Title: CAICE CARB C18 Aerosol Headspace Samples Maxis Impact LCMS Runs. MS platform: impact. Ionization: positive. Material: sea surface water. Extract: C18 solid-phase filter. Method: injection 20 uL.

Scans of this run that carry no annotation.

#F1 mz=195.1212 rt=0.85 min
131.0605 | 100.0; 104.0461 | 42.6; 132.0635 | 18.7; 132.9551 | 13.2;
178.1177 | 12.3; 120.0822 | 11.8; 98.9768 | 11.3; 134.0557 | 10.2;
155.9728 | 10.2; 105.0474 | 9.2; 162.0939 | 9.2; 193.0603 | 8.7;
142.9595 | 7.1; 113.1297 | 6.6; 138.0685 | 5.2; 145.0116 | 5.2;
162.1243 | 5.2

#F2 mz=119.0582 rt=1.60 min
119.0590 | 100.0; 92.0508 | 20.6; 52.4418 | 6.0; 58.1195 | 5.5;
55.1711 | 5.3

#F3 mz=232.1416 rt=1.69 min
215.1193 | 100.0; 187.1232 | 66.0; 132.0680 | 33.4; 216.1235 | 26.7;
145.0748 | 18.1; 172.1041 | 16.3; 175.9560 | 15.6; 92.0832 | 15.3;
169.0534 | 14.1; 197.1182 | 14.1; 132.9666 | 13.8; 213.1034 | 13.8;
159.0951 | 13.5; 158.0884 | 13.2; 142.9548 | 12.3; 188.1201 | 12.3;
131.0629 | 12.0; 133.0765 | 12.0

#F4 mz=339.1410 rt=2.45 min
266.1159 | 100.0; 249.1126 | 99.2; 238.1222 | 80.1; 321.1409 | 55.6;
223.0964 | 55.3; 250.1187 | 47.4; 324.1232 | 43.3; 312.1547 | 26.7;
205.1019 | 23.2; 237.1114 | 23.2; 185.0659 | 22.9; 252.1418 | 21.5;
311.1432 | 21.0; 218.0955 | 20.2; 146.0937 | 18.5; 275.1227 | 18.3;
206.7736 | 15.8; 303.1383 | 15.0

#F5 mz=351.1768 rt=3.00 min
351.1810 | 100.0; 333.1750 | 41.4; 323.1895 | 33.6; 217.1357 | 21.6;
305.1640 | 21.2; 306.1600 | 19.2; 238.1194 | 17.6; 230.1467 | 15.4;
303.1655 | 15.4; 286.1143 | 14.7; 187.0244 | 13.2; 289.1495 | 13.0;
315.9983 | 13.0; 107.0610 | 12.5; 264.9534 | 12.5; 131.0544 | 12.0;
263.1310 | 12.0; 285.1061 | 12.0

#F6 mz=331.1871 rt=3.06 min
199.1205 | 100.0; 331.1920 | 27.9; 132.0669 | 26.9; 145.0753 | 13.0;
266.1393 | 12.4; 149.0617 | 12.0; 170.0816 | 11.3; 149.0821 | 11.1;
144.8346 | 10.9; 200.1257 | 10.9; 184.0961 | 10.7; 209.1194 | 10.5;
277.1363 | 10.3; 291.9627 | 10.1; 305.1711 | 10.1; 98.9725 | 9.5;
158.0786 | 9.5; 173.1033 | 9.5

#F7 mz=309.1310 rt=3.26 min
236.1052 | 100.0; 309.1352 | 37.2; 235.1021 | 36.6; 221.0819 | 25.4;
263.1297 | 25.0; 237.1087 | 22.5; 294.1141 | 20.5; 248.1027 | 18.8;
291.1176 | 16.1; 236.1385 | 13.5; 211.0997 | 8.0; 187.0867 | 7.8;
212.0916 | 7.7; 292.1229 | 7.7; 166.9580 | 7.5; 246.0909 | 7.2;
306.2892 | 7.2; 191.0679 | 7.0

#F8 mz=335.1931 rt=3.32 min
243.1497 | 100.0; 335.1956 | 49.8; 215.1597 | 29.5; 298.2018 | 25.3;
132.0689 | 17.5; 244.1514 | 17.5; 236.1034 | 16.8; 333.2061 | 16.2;
174.1068 | 13.8; 104.9905 | 13.1; 159.0904 | 11.8; 297.1977 | 11.8;
265.1565 | 11.6; 187.1237 | 10.9; 146.0818 | 10.7; 284.1768 | 10.5;
216.1568 | 10.3; 173.1033 | 10.0

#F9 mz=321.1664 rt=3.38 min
321.1703 | 100.0; 185.1065 | 48.7; 303.1609 | 42.9; 293.1789 | 35.3;
200.1174 | 34.4; 187.1239 | 27.9; 277.1439 | 20.5; 201.1324 | 14.5;
107.0604 | 13.3; 261.1168 | 11.9; 197.1798 | 9.6; 304.1686 | 9.5;
186.1225 | 8.9; 292.1612 | 8.6; 304.7565 | 7.9; 133.0905 | 7.8;
279.1207 | 7.8; 187.1494 | 7.6

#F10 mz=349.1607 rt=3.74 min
303.1632 | 100.0; 304.1654 | 31.9; 248.1025 | 22.1; 235.0971 | 16.5;
264.1382 | 13.5; 277.1476 | 13.3; 132.0990 | 12.8; 187.1032 | 12.6;
187.9392 | 12.1; 186.9917 | 11.6; 272.1254 | 11.6; 245.1032 | 11.4;
159.0527 | 11.2; 211.1000 | 11.2; 260.7236 | 11.2; 279.1440 | 10.7;
104.9416 | 10.2; 259.1178 | 10.2

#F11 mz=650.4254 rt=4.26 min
622.0273 | 100.0; 623.0292 | 24.2; 539.9976 | 19.6; 413.9997 | 5.8;
558.0137 | 5.2; 478.9925 | 4.6; 207.9593 | 3.9; 395.9737 | 3.9;
477.9861 | 3.9; 177.1139 | 3.7; 228.9833 | 3.7; 413.9736 | 3.6;
622.1261 | 3.6; 619.0958 | 3.6; 147.0987 | 3.5; 172.9856 | 3.4;
506.8846 | 3.4; 559.0847 | 3.4

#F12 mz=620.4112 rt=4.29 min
540.0047 | 100.0; 477.9868 | 53.8; 558.0144 | 34.9; 393.9695 | 32.6;
455.9871 | 22.7; 476.0002 | 22.7; 415.9729 | 22.3; 413.9804 | 20.7;
331.9522 | 17.0; 541.0467 | 13.6; 287.9478 | 13.3; 457.9834 | 13.3;
541.0023 | 12.4; 267.9449 | 10.3; 311.9458 | 9.9; 227.9913 | 9.7;
349.9705 | 9.2; 292.9524 | 9.1

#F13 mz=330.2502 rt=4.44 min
313.2285 | 100.0; 330.2525 | 55.0; 314.2326 | 39.2; 149.0600 | 33.9;
285.2351 | 29.0; 227.1543 | 15.5; 132.0691 | 15.0; 315.2245 | 12.2;
109.0587 | 10.2; 171.0972 | 8.6; 172.9803 | 8.4; 245.1595 | 8.4;
131.0589 | 8.2; 133.0716 | 8.2; 135.0824 | 7.6; 146.0746 | 7.4;
153.0907 | 7.4; 121.0627 | 7.3

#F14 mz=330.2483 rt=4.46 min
313.2295 | 100.0; 285.2341 | 41.4; 314.2305 | 29.0; 315.2331 | 22.1;
199.1207 | 18.2; 283.2145 | 15.8; 142.1358 | 14.8; 105.9114 | 14.6;
147.9310 | 12.4; 132.0692 | 12.2; 174.1356 | 12.2; 299.2275 | 11.7;
105.0332 | 11.4; 131.0584 | 11.4; 312.2482 | 11.4; 151.0773 | 11.2;
171.1023 | 11.2; 174.1015 | 10.9

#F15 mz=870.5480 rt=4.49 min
233.1901 | 100.0; 234.1944 | 18.7; 103.0727 | 14.9; 149.9501 | 10.7;
235.2007 | 8.9; 788.0221 | 8.4; 54.0717 | 8.0; 175.0341 | 8.0;
425.0294 | 8.0; 531.8570 | 8.0; 757.7342 | 8.0; 543.0268 | 7.7;
586.9188 | 7.7; 506.3918 | 7.4; 710.8812 | 7.4; 198.9288 | 7.2;
458.0884 | 7.2; 627.8789 | 7.2

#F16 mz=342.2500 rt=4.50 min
325.2297 | 100.0; 326.2313 | 56.1; 342.2527 | 38.3; 132.0682 | 25.7;
159.0928 | 24.7; 327.2377 | 15.2; 243.1912 | 14.4; 213.1460 | 14.1;
283.2153 | 14.1; 146.0841 | 13.4; 145.0764 | 13.1; 159.0175 | 12.9;
242.9504 | 12.9; 191.1120 | 12.3; 153.1374 | 12.1; 234.0359 | 12.1;
176.1039 | 11.8; 324.2557 | 11.8

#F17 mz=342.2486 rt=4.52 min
325.2288 | 100.0; 297.2358 | 23.1; 325.1336 | 19.0; 298.2377 | 18.7;
197.1044 | 14.6; 113.9649 | 13.4; 159.0903 | 12.9; 158.0811 | 11.7;
214.1354 | 10.9; 243.1922 | 10.9; 307.2297 | 10.7; 125.9395 | 10.2;
91.0007 | 9.7; 145.0740 | 9.7; 156.0922 | 9.7; 105.0679 | 9.5;
132.0693 | 9.5; 239.1591 | 9.2

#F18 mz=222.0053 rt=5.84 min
149.0247 | 100.0; 121.0284 | 15.6; 177.0509 | 10.8; 150.0278 | 6.1;
167.0379 | 6.0; 149.0628 | 5.9; 182.9755 | 5.9; 200.9957 | 5.9;
93.0304 | 5.4; 198.9944 | 5.3; 146.0338 | 5.0; 150.9870 | 4.8;
208.0970 | 4.6; 122.0274 | 4.1; 157.8962 | 3.8; 180.9771 | 3.6;
162.0891 | 3.0; 208.9844 | 2.6

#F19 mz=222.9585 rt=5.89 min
149.0255 | 100.0; 150.0253 | 29.9; 198.9967 | 18.4; 200.9862 | 15.7;
208.9931 | 15.1; 121.0270 | 13.3; 210.9872 | 13.3; 207.0400 | 10.9;
67.0080 | 10.6; 148.9488 | 10.2; 151.0985 | 10.0; 128.0915 | 9.5;
210.1014 | 8.6; 177.0529 | 7.8; 168.0341 | 7.5; 132.0649 | 7.3;
80.9680 | 7.1; 199.0329 | 6.7

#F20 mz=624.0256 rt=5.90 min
622.0295 | 100.0; 540.0039 | 12.9; 477.9904 | 8.0; 558.0159 | 5.5;
455.9887 | 4.3; 541.0089 | 3.5; 475.9945 | 3.4; 269.9391 | 3.4;
413.9771 | 2.9; 349.9687 | 2.6; 393.9732 | 2.3

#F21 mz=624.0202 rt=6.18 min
622.0281 | 100.0; 540.0068 | 12.2; 477.9916 | 7.6; 393.9722 | 4.0;
415.9761 | 3.8; 558.0174 | 3.8; 475.9934 | 3.2; 413.9837 | 2.7;
331.9579 | 2.4

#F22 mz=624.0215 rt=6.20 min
622.0290 | 100.0; 540.0074 | 12.7; 477.9877 | 6.0; 558.0135 | 4.8;
393.9756 | 4.7; 455.9897 | 4.6; 540.9993 | 2.7; 475.9931 | 2.3;
331.9494 | 2.2; 289.9451 | 2.0

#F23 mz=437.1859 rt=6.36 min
437.1920 | 100.0; 135.0792 | 11.8; 301.2544 | 7.6; 236.9232 | 6.7;
120.0902 | 6.6; 107.0856 | 6.5; 136.0737 | 6.2; 221.1175 | 6.0;
269.9000 | 6.0; 342.8309 | 6.0; 276.0305 | 5.8; 264.1324 | 5.7;
303.1300 | 5.6; 133.0771 | 5.3; 259.0893 | 5.2; 182.9490 | 5.1;
357.0099 | 5.1; 251.7388 | 4.9

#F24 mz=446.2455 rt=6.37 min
119.0860 | 100.0; 135.0813 | 70.2; 107.0893 | 38.7; 129.0530 | 22.4;
120.0875 | 18.0; 415.2121 | 14.3; 186.9976 | 13.7; 105.9956 | 13.2;
281.1331 | 11.6; 136.0861 | 11.4; 416.2014 | 11.4; 105.0702 | 11.2;
293.2083 | 11.2; 103.0417 | 11.0; 147.0650 | 10.6; 81.0343 | 10.4;
102.9388 | 10.4; 171.1262 | 9.9

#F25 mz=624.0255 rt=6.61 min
622.0292 | 100.0; 540.0023 | 14.3; 477.9879 | 7.6; 455.9899 | 6.2;
624.0328 | 5.0; 558.0151 | 4.8; 475.9926 | 4.5; 393.9728 | 4.5;
331.9542 | 2.8; 457.9840 | 2.7; 415.9710 | 2.7; 351.9544 | 2.4;
541.0023 | 2.4; 333.9497 | 2.3

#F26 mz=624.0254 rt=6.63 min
622.0286 | 100.0; 540.0062 | 13.3; 475.9923 | 4.6; 393.9714 | 4.5;
477.9897 | 4.5; 415.9689 | 4.0; 413.9736 | 3.5; 558.0130 | 3.2;
541.0061 | 3.0; 455.9868 | 2.8; 331.9535 | 2.7; 624.0329 | 2.3;
269.9352 | 2.1

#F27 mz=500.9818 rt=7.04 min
134.0609 | 100.0; 418.8790 | 94.7; 335.0951 | 93.0; 184.8852 | 91.2;
104.9927 | 89.5; 128.9582 | 84.2; 346.8669 | 84.2; 195.8812 | 82.4;
202.0858 | 82.4; 360.8601 | 75.4; 170.9623 | 73.7; 216.0987 | 73.7;
186.9911 | 71.9; 323.1654 | 71.9; 354.9464 | 70.1; 256.9651 | 68.4;
420.9898 | 66.6; 141.0648 | 64.9

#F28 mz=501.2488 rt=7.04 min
186.9978 | 100.0; 268.9954 | 88.6; 94.0364 | 78.5; 172.9728 | 72.1;
195.1332 | 69.6; 311.9046 | 69.6; 484.2354 | 67.1; 224.0902 | 63.3;
441.0356 | 59.5; 224.9722 | 57.0; 226.1040 | 57.0; 185.1557 | 55.7;
207.9740 | 55.7; 291.8885 | 55.7; 202.0889 | 54.4; 151.0287 | 53.2;
441.2318 | 53.2; 208.9530 | 51.9

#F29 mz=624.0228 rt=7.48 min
622.0284 | 100.0; 540.0074 | 20.7; 558.0178 | 5.5; 415.9713 | 4.5;
477.9897 | 3.2; 455.9904 | 3.1; 393.9759 | 2.8; 475.9814 | 2.5;
229.9235 | 2.4; 248.9180 | 2.1; 371.9707 | 2.1; 309.9481 | 2.1

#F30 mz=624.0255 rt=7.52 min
622.0300 | 100.0; 540.0081 | 14.1; 477.9889 | 6.8; 558.0127 | 6.2;
415.9731 | 5.8; 456.0000 | 5.3; 393.9720 | 5.1; 331.9514 | 3.8;
476.0020 | 3.4; 540.9986 | 3.2; 291.9366 | 3.2; 329.9653 | 3.0;
413.9792 | 2.8; 248.9143 | 2.8; 494.0138 | 2.7; 186.9990 | 2.6;
290.9318 | 2.6; 274.9387 | 2.3

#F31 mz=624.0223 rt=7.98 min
622.0280 | 100.0; 540.0058 | 17.8; 413.9806 | 4.6; 415.9819 | 3.9;
393.9720 | 3.8; 292.9252 | 3.6; 416.9518 | 3.5; 268.9925 | 3.4;
353.9562 | 3.3; 475.9928 | 3.3; 455.9878 | 3.2; 478.9714 | 3.0;
373.9597 | 2.9; 331.9563 | 2.7; 298.9567 | 2.6; 309.8779 | 2.6;
559.0181 | 2.6; 189.9705 | 2.5

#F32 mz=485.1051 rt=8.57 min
485.1123 | 100.0; 283.0547 | 29.2; 301.0623 | 29.2; 225.0515 | 26.8;
226.0499 | 24.9; 299.0598 | 19.3; 358.0591 | 18.6; 302.0674 | 17.7;
269.0022 | 17.5; 223.0676 | 16.9; 207.0343 | 16.5; 228.0429 | 15.1;
451.7576 | 14.7; 382.0247 | 13.9; 104.9926 | 13.6; 227.0418 | 13.6;
134.9903 | 13.4; 186.9908 | 13.4

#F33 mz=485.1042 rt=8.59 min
225.0634 | 100.0; 223.0674 | 74.2; 227.0414 | 63.7; 282.0548 | 60.2;
301.0537 | 56.6; 227.0170 | 56.0; 281.0538 | 54.5; 302.0550 | 51.1;
104.9925 | 48.3; 228.0426 | 47.6; 283.0526 | 42.7; 300.1026 | 42.7;
483.3755 | 42.7; 209.0284 | 41.3; 207.0269 | 38.5; 269.0004 | 37.8;
283.2696 | 36.4; 286.0475 | 36.4

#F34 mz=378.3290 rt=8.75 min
378.3342 | 100.0; 279.0483 | 12.2; 149.0946 | 12.0; 173.1298 | 11.7;
311.7291 | 10.3; 129.9847 | 9.7; 263.1476 | 9.7; 212.1009 | 9.0;
332.2981 | 9.0; 198.9967 | 8.7; 360.1842 | 8.5; 104.9896 | 8.3;
238.1153 | 8.3; 248.2707 | 8.3; 364.1577 | 8.0; 211.9909 | 7.4;
249.2084 | 6.9; 213.1099 | 6.2

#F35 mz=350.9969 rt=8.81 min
104.9915 | 100.0; 184.8884 | 32.9; 186.9967 | 27.9; 269.0003 | 16.2;
349.1674 | 12.2; 169.1240 | 11.5; 309.0110 | 11.0; 215.1588 | 10.0;
143.0934 | 9.5; 186.8918 | 9.3; 187.2100 | 8.4; 187.9917 | 8.4;
289.1402 | 8.1; 349.2566 | 6.4; 190.0229 | 5.3; 186.7831 | 5.0;
184.9186 | 4.8

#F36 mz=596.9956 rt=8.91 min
186.9960 | 100.0; 269.0003 | 35.4; 104.9916 | 31.1; 348.8968 | 23.6;
310.3155 | 21.7; 184.8924 | 19.0; 191.0686 | 16.6; 266.8934 | 16.6;
311.3227 | 15.0; 267.8978 | 14.2; 268.8851 | 13.7; 312.3335 | 13.7;
346.7894 | 13.7; 280.2623 | 13.1; 350.9865 | 12.9; 128.9552 | 12.1;
244.9452 | 12.1; 270.0070 | 12.1

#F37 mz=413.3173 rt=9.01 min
248.9765 | 100.0; 171.0952 | 79.1; 256.0545 | 79.1; 166.0785 | 71.7;
184.8936 | 67.2; 396.2599 | 67.2; 287.2228 | 65.7; 371.1640 | 64.2;
329.2455 | 62.7; 370.0752 | 62.7; 187.1202 | 61.2; 104.9867 | 59.7;
182.8900 | 59.7; 333.0239 | 59.7; 249.1679 | 56.7; 259.1632 | 56.7;
373.1725 | 53.8; 102.0410 | 52.2

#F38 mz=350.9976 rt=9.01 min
104.9915 | 100.0; 186.9951 | 72.1; 184.8918 | 34.7; 182.9008 | 9.2;
124.1258 | 8.9; 99.0421 | 8.1; 224.1203 | 8.1; 202.9039 | 7.9;
269.0010 | 7.9; 348.2687 | 7.9; 75.9745 | 7.4; 307.1019 | 7.0;
105.9963 | 6.8; 291.1759 | 6.8; 270.0081 | 6.4; 163.1420 | 6.2;
349.2683 | 6.2; 185.8873 | 6.0

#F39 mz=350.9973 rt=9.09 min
186.9975 | 100.0; 104.9922 | 90.2; 184.8890 | 29.0; 269.0029 | 21.4;
293.1613 | 12.5; 182.8983 | 11.3; 349.1789 | 11.1; 123.1133 | 10.3;
184.9722 | 10.1; 273.1351 | 9.8; 269.1530 | 9.6; 124.0905 | 9.3;
128.9525 | 9.1; 175.0377 | 8.8; 185.9227 | 8.4; 219.1501 | 8.4;
251.2474 | 8.4; 321.3171 | 8.1

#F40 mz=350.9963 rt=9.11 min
186.9971 | 100.0; 104.9925 | 70.5; 184.8909 | 21.4; 269.9991 | 12.1;
268.9993 | 10.2; 184.9837 | 8.8; 227.2098 | 7.2; 219.1888 | 6.7;
229.1261 | 6.4; 97.0965 | 6.3; 174.1368 | 6.3; 185.8924 | 6.0;
80.0263 | 5.7; 312.1519 | 5.7; 291.1531 | 5.2; 349.1926 | 4.9;
294.1910 | 4.6; 218.9827 | 4.0

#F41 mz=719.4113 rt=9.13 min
228.9907 | 100.0; 441.2308 | 65.4; 307.1234 | 61.0; 187.0031 | 52.9;
585.0117 | 52.9; 456.1952 | 45.6; 384.7867 | 44.1; 268.9989 | 43.4;
159.0752 | 42.6; 392.9991 | 41.9; 163.1168 | 40.4; 146.9805 | 39.7;
324.0108 | 38.2; 330.8546 | 38.2; 474.1924 | 37.5; 489.9516 | 37.5;
698.1973 | 37.5; 104.9903 | 36.8

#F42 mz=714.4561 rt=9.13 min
307.1318 | 100.0; 473.1925 | 89.7; 159.0766 | 45.8; 455.1863 | 27.8;
363.1939 | 23.2; 308.1346 | 23.0; 529.2570 | 21.7; 141.0639 | 19.7;
419.2470 | 16.4; 364.1890 | 15.5; 149.0719 | 14.0; 325.1440 | 13.1;
475.2011 | 12.3; 254.9818 | 11.6; 136.9804 | 11.4; 530.2552 | 11.4;
228.9919 | 11.0; 306.9006 | 10.7

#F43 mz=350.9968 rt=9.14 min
104.9914 | 100.0; 186.9983 | 67.1; 184.8920 | 32.9; 187.9962 | 19.8;
268.9962 | 17.0; 184.9779 | 11.2; 105.9981 | 10.5; 223.1396 | 10.5;
185.8932 | 9.7; 128.9488 | 8.8; 271.0031 | 8.6; 101.8585 | 7.5;
256.2112 | 7.5; 253.0729 | 7.3; 255.8961 | 6.7; 61.0022 | 6.2;
71.0964 | 6.2; 189.8288 | 5.2

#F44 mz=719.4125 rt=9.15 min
719.4227 | 100.0; 228.9852 | 22.1; 392.9919 | 19.2; 269.0030 | 14.8;
186.9944 | 10.7; 348.8898 | 10.1; 717.5946 | 8.6; 292.9746 | 8.1;
308.9735 | 8.1; 556.9790 | 7.9; 160.0333 | 7.8; 308.8823 | 7.8;
387.2443 | 7.8; 522.9966 | 7.8; 388.9641 | 7.6; 595.9323 | 7.6;
338.9549 | 7.5; 159.0914 | 7.3

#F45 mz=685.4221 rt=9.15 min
266.9007 | 100.0; 280.0004 | 64.7; 366.8510 | 52.9; 232.1279 | 51.0;
293.9839 | 51.0; 440.1986 | 51.0; 254.9873 | 50.0; 549.8731 | 49.0;
643.4301 | 49.0; 177.1210 | 48.0; 497.7869 | 48.0; 665.4821 | 48.0;
132.9974 | 47.0; 160.9856 | 47.0; 440.7328 | 47.0; 348.9100 | 46.1;
594.9448 | 45.1; 268.9926 | 44.1

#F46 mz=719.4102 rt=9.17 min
228.9824 | 100.0; 186.9947 | 72.9; 254.9893 | 72.9; 226.8772 | 49.7;
474.0004 | 41.9; 717.4108 | 41.3; 405.9706 | 37.4; 392.9957 | 36.1;
266.8993 | 35.5; 428.7974 | 35.5; 464.7380 | 34.2; 394.0002 | 33.6;
184.8833 | 30.3; 397.2698 | 30.3; 159.0838 | 29.7; 414.0396 | 29.7;
441.2307 | 29.7; 479.3318 | 29.0

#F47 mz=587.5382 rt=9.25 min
268.9931 | 100.0; 585.5423 | 92.6; 584.8958 | 91.1; 295.2114 | 88.1;
247.1511 | 79.1; 347.1089 | 77.6; 367.8529 | 77.6; 476.1844 | 76.1;
584.4006 | 71.6; 235.2435 | 70.2; 585.8966 | 70.2; 413.8571 | 67.2;
435.0690 | 67.2; 532.2546 | 67.2; 228.9875 | 65.7; 131.9353 | 64.2;
185.8876 | 64.2; 300.3069 | 64.2

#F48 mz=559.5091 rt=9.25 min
559.5155 | 100.0; 371.1588 | 29.7; 228.9889 | 16.5; 128.9487 | 13.4;
510.3448 | 13.4; 102.0673 | 13.0; 389.1794 | 12.3; 301.0620 | 12.1;
186.9963 | 11.0; 250.1896 | 10.6; 256.2492 | 10.6; 291.9099 | 10.4;
184.8858 | 10.1; 292.8961 | 10.1; 394.1300 | 10.1; 162.9443 | 9.7;
248.9142 | 9.7; 133.0867 | 9.5

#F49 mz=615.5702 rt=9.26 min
184.8881 | 100.0; 371.1619 | 97.1; 453.1645 | 47.1; 372.1688 | 42.4;
186.9976 | 40.7; 183.2213 | 39.0; 268.9995 | 34.9; 408.9324 | 32.6;
436.9956 | 32.0; 225.2176 | 31.4; 228.9664 | 31.4; 454.1797 | 31.4;
389.1519 | 30.8; 292.9542 | 29.6; 337.1122 | 29.6; 133.0821 | 29.1;
513.0482 | 29.1; 613.5602 | 27.9

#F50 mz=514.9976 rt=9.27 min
186.9970 | 100.0; 268.9978 | 40.4; 104.9897 | 39.3; 266.8991 | 27.4;
184.8908 | 10.3; 128.9541 | 8.7; 292.9879 | 8.4; 191.0746 | 8.2;
199.0001 | 8.2; 293.9894 | 8.2; 223.8945 | 8.1; 202.9637 | 7.6;
483.3448 | 7.6; 513.3441 | 7.4; 270.0043 | 7.3; 184.9859 | 7.0;
203.0289 | 6.8; 208.8158 | 6.8

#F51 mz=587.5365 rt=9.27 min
257.0742 | 100.0; 584.3812 | 92.1; 231.1349 | 88.9; 228.9877 | 85.7;
189.0049 | 84.1; 261.1619 | 84.1; 550.6653 | 77.8; 175.0351 | 76.2;
185.1617 | 76.2; 460.8958 | 76.2; 529.5055 | 76.2; 173.9844 | 74.6;
584.8813 | 74.6; 366.9495 | 73.0; 465.2262 | 73.0; 177.0483 | 71.4;
183.1351 | 71.4; 455.8806 | 71.4

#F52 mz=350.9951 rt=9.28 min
104.9922 | 100.0; 184.8911 | 87.4; 186.9963 | 67.3; 185.8943 | 15.8;
269.0017 | 10.6; 297.1243 | 8.3; 327.0170 | 7.7; 202.9751 | 7.5;
105.0358 | 7.3; 349.1791 | 7.3; 136.1089 | 7.0; 184.9815 | 7.0;
182.8957 | 6.6; 225.8925 | 6.4; 186.9001 | 5.3; 91.0790 | 5.1;
159.1012 | 4.4; 105.9939 | 3.9

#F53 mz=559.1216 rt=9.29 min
357.0695 | 100.0; 283.0499 | 50.9; 358.0701 | 48.1; 287.0097 | 42.2;
223.0648 | 41.6; 301.0609 | 37.4; 285.0118 | 35.8; 355.0721 | 34.7;
227.0463 | 34.3; 356.0728 | 31.5; 270.0037 | 29.7; 268.9924 | 28.9;
282.0555 | 28.5; 224.0661 | 28.1; 226.0445 | 24.8; 225.0509 | 24.4;
299.0631 | 23.6; 373.0969 | 22.4

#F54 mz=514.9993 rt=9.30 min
186.9978 | 100.0; 104.9912 | 44.2; 269.0010 | 40.6; 266.8912 | 22.0;
292.9707 | 21.8; 184.8918 | 19.2; 187.9994 | 18.4; 201.2476 | 13.2;
105.9959 | 13.0; 267.8918 | 12.6; 367.1436 | 12.4; 359.0463 | 11.2;
144.0777 | 11.0; 177.1249 | 10.8; 225.8924 | 10.2; 326.9594 | 10.0;
371.1514 | 10.0; 94.0174 | 9.8

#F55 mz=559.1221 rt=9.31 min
301.0596 | 100.0; 300.0650 | 78.0; 357.0678 | 66.5; 358.0724 | 42.8;
344.0220 | 39.3; 223.0644 | 37.4; 285.0128 | 36.1; 283.0516 | 32.9;
226.0541 | 31.9; 284.0543 | 31.9; 224.0654 | 31.0; 225.0580 | 30.7;
281.0504 | 30.7; 361.0215 | 30.4; 287.0098 | 27.5; 266.9979 | 26.8;
227.0418 | 25.6; 355.0686 | 25.6

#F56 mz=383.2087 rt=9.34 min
301.2128 | 100.0; 302.2185 | 26.9; 104.9910 | 19.1; 302.1290 | 11.4;
226.2573 | 11.2; 186.9981 | 10.8; 261.1008 | 10.6; 95.0906 | 10.2;
303.2179 | 9.0; 233.0950 | 8.4; 369.1259 | 8.4; 282.2739 | 8.2;
194.1656 | 7.4; 299.1191 | 7.2; 158.9532 | 6.6; 301.2655 | 6.4;
301.0930 | 6.2; 226.2004 | 5.8

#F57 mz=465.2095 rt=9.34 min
301.2123 | 100.0; 302.2153 | 41.7; 46.9292 | 16.9; 149.0295 | 14.8;
222.9701 | 14.8; 239.1574 | 13.5; 105.0725 | 12.8; 463.3237 | 12.8;
104.9937 | 12.0; 341.2683 | 12.0; 137.0918 | 11.5; 374.2803 | 11.2;
383.2120 | 10.9; 190.8107 | 10.7; 269.0390 | 10.7; 274.0360 | 10.4;
222.1394 | 10.2; 341.1806 | 10.2

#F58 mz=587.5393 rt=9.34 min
187.0073 | 100.0; 312.2987 | 79.7; 184.8946 | 78.2; 244.9647 | 78.2;
541.4045 | 76.8; 167.9858 | 73.9; 584.3283 | 72.4; 268.9998 | 71.0;
177.1094 | 69.5; 190.0150 | 69.5; 346.2534 | 68.1; 565.9779 | 68.1;
578.5073 | 65.2; 133.0821 | 63.7; 585.5381 | 63.7; 123.0825 | 62.3;
351.3338 | 62.3; 266.8841 | 60.8

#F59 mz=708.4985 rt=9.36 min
551.3299 | 100.0; 495.2704 | 93.2; 607.3929 | 83.8; 663.4541 | 76.1;
664.4521 | 75.3; 552.3320 | 51.4; 608.3970 | 48.6; 496.2667 | 25.3;
383.1324 | 18.3; 553.3399 | 17.8; 665.4402 | 17.6; 609.4081 | 15.7;
348.8970 | 15.3; 163.1145 | 14.1; 439.2039 | 13.6; 393.0030 | 12.7;
706.4999 | 12.7; 171.1424 | 12.0

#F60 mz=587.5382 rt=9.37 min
129.9827 | 100.0; 139.0384 | 55.4; 349.1792 | 50.0; 184.8912 | 48.2;
264.8609 | 48.2; 175.0299 | 45.5; 251.1341 | 44.6; 507.1289 | 44.6;
133.0867 | 43.7; 448.0555 | 42.8; 266.8944 | 42.0; 299.3118 | 42.0;
308.8788 | 42.0; 416.9047 | 42.0; 517.3837 | 42.0; 282.2776 | 41.1;
179.0836 | 40.2; 272.9706 | 40.2

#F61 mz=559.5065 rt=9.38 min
104.9936 | 100.0; 228.9827 | 95.2; 473.3463 | 86.7; 209.0342 | 84.3;
371.1624 | 74.7; 298.0986 | 73.5; 184.8889 | 72.3; 270.0119 | 69.9;
372.1714 | 66.3; 186.9920 | 65.1; 269.0064 | 65.1; 224.8805 | 62.7;
250.8757 | 62.7; 557.4571 | 57.8; 244.9489 | 55.4; 502.3531 | 55.4;
204.9431 | 54.2; 230.0031 | 54.2

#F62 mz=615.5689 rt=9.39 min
301.2049 | 100.0; 184.8948 | 73.9; 312.2781 | 69.6; 187.0036 | 61.9;
285.8433 | 57.6; 322.9734 | 56.5; 418.8397 | 56.5; 347.8687 | 52.2;
430.8940 | 51.1; 533.9815 | 51.1; 224.9641 | 50.0; 451.2814 | 50.0;
225.1997 | 47.8; 510.9784 | 47.8; 228.9865 | 46.7; 269.0097 | 46.7;
383.2300 | 46.7; 450.9713 | 46.7

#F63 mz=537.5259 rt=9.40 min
282.2832 | 100.0; 129.9861 | 33.3; 299.3135 | 29.8; 186.9998 | 24.0;
104.9918 | 23.1; 371.1652 | 22.6; 281.2987 | 18.5; 315.1345 | 17.6;
212.0015 | 17.4; 144.0706 | 15.4; 307.9743 | 15.4; 179.1049 | 15.1;
212.9974 | 14.9; 250.1802 | 14.6; 245.9490 | 13.8; 210.9534 | 13.5;
270.0021 | 13.2; 283.3441 | 13.2

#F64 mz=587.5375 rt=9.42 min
254.9905 | 100.0; 129.9942 | 80.0; 510.7408 | 72.0; 128.9511 | 66.7;
146.9782 | 64.0; 184.8915 | 64.0; 308.3063 | 62.7; 177.1068 | 61.3;
229.0028 | 61.3; 246.9388 | 60.0; 284.2859 | 60.0; 214.9699 | 56.0;
266.9008 | 56.0; 431.8238 | 54.7; 239.0378 | 53.3; 284.8494 | 53.3;
573.3877 | 53.3; 573.4305 | 53.3

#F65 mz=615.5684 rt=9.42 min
266.8960 | 100.0; 226.8764 | 83.4; 104.9902 | 77.7; 371.1626 | 73.6;
453.1754 | 61.1; 268.8927 | 48.7; 335.1986 | 47.9; 228.2151 | 46.3;
371.1943 | 43.8; 425.2129 | 43.8; 108.9565 | 43.0; 270.0040 | 43.0;
284.8502 | 42.1; 311.3304 | 41.3; 453.2484 | 41.3; 355.7651 | 40.5;
222.0746 | 39.7; 373.8908 | 39.7

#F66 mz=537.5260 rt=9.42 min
282.2774 | 100.0; 281.2968 | 34.9; 300.3113 | 27.6; 283.2870 | 27.4;
186.9951 | 26.2; 299.3028 | 18.0; 372.1617 | 16.8; 122.0787 | 13.5;
284.3160 | 13.0; 104.9913 | 12.7; 129.9903 | 12.7; 414.7926 | 12.5;
228.9818 | 12.3; 266.8932 | 12.3; 374.2656 | 12.0; 267.8112 | 11.8;
267.9967 | 11.5; 223.0625 | 11.3

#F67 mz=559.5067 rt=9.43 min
228.9835 | 100.0; 117.0950 | 56.3; 223.0716 | 53.8; 343.1457 | 50.4;
316.1951 | 47.9; 184.8880 | 46.2; 243.0237 | 45.4; 133.0916 | 42.9;
229.9895 | 42.9; 475.3396 | 42.9; 215.0984 | 42.0; 224.0677 | 40.3;
334.9878 | 40.3; 348.8902 | 40.3; 510.2965 | 40.3; 146.9760 | 39.5;
244.9463 | 39.5; 286.9983 | 39.5

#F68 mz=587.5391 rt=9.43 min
339.1660 | 100.0; 366.8447 | 84.5; 366.8112 | 73.2; 279.9774 | 67.6;
367.1714 | 67.6; 580.3278 | 67.6; 113.0483 | 66.2; 258.8987 | 66.2;
302.8561 | 66.2; 493.5948 | 66.2; 117.0927 | 63.4; 318.9236 | 63.4;
375.2938 | 63.4; 340.1668 | 62.0; 268.8603 | 60.6; 135.1019 | 57.8;
374.2351 | 57.8; 433.9466 | 57.8

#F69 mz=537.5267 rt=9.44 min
282.2830 | 100.0; 371.1624 | 11.6; 283.2821 | 11.2; 281.2937 | 11.1;
184.8910 | 10.3; 299.3047 | 9.6; 208.2448 | 8.7; 202.1237 | 7.6;
280.3269 | 7.2; 129.9926 | 7.1; 104.9915 | 6.7; 299.6738 | 6.7;
309.2501 | 6.4; 300.3024 | 6.3; 254.2516 | 6.2; 233.9374 | 6.1;
346.8035 | 5.9; 185.8908 | 5.8

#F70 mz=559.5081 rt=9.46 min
559.5164 | 100.0; 228.9820 | 13.8; 269.0100 | 7.6; 293.9591 | 7.0;
128.9940 | 6.7; 184.8936 | 5.7; 474.3208 | 5.7; 512.8370 | 5.7;
268.9056 | 5.6; 241.1206 | 5.4; 294.0511 | 5.3; 215.2148 | 5.1;
177.1199 | 5.0; 266.8915 | 4.9; 175.0327 | 4.8; 246.1800 | 4.7;
373.1891 | 4.7; 308.2940 | 4.6

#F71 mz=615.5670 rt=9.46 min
184.8913 | 100.0; 266.8929 | 93.7; 371.1681 | 77.5; 390.8881 | 77.5;
186.9952 | 64.9; 240.9718 | 60.4; 104.9942 | 59.5; 348.9021 | 59.5;
397.2394 | 58.6; 531.2601 | 55.0; 323.1060 | 49.6; 215.1390 | 46.8;
228.9941 | 46.0; 531.3334 | 46.0; 129.9897 | 42.4; 242.8498 | 41.5;
428.7835 | 40.6; 450.3192 | 40.6

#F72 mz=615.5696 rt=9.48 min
371.1662 | 100.0; 266.8924 | 75.5; 228.9816 | 63.2; 308.8833 | 63.2;
194.0993 | 52.8; 315.1700 | 52.8; 311.3352 | 46.2; 326.8591 | 46.2;
533.0627 | 46.2; 129.9906 | 45.3; 454.1741 | 45.3; 282.2852 | 42.5;
393.8575 | 42.5; 613.4225 | 42.5; 251.1406 | 41.5; 270.2245 | 41.5;
309.8759 | 41.5; 428.8205 | 41.5

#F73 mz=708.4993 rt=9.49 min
495.2649 | 100.0; 607.3923 | 80.3; 551.3327 | 78.0; 663.4547 | 66.7;
552.3326 | 37.7; 496.2758 | 36.0; 664.4536 | 35.0; 608.3931 | 31.1;
439.2040 | 25.4; 665.4756 | 17.7; 227.2038 | 14.5; 609.4003 | 14.5;
228.9860 | 11.3; 497.2795 | 9.9; 184.8879 | 8.6; 440.2108 | 8.4;
666.4684 | 8.4; 104.9949 | 7.5

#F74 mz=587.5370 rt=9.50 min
254.9842 | 100.0; 283.2949 | 73.9; 585.5385 | 66.3; 524.9221 | 59.8;
237.0008 | 58.7; 269.9992 | 55.4; 361.8975 | 55.4; 205.1940 | 54.3;
268.9970 | 54.3; 576.6063 | 54.3; 186.9984 | 53.3; 229.9921 | 53.3;
104.9912 | 50.0; 164.9202 | 48.9; 531.4666 | 46.7; 572.4167 | 45.7;
128.9466 | 44.6; 185.1620 | 43.5
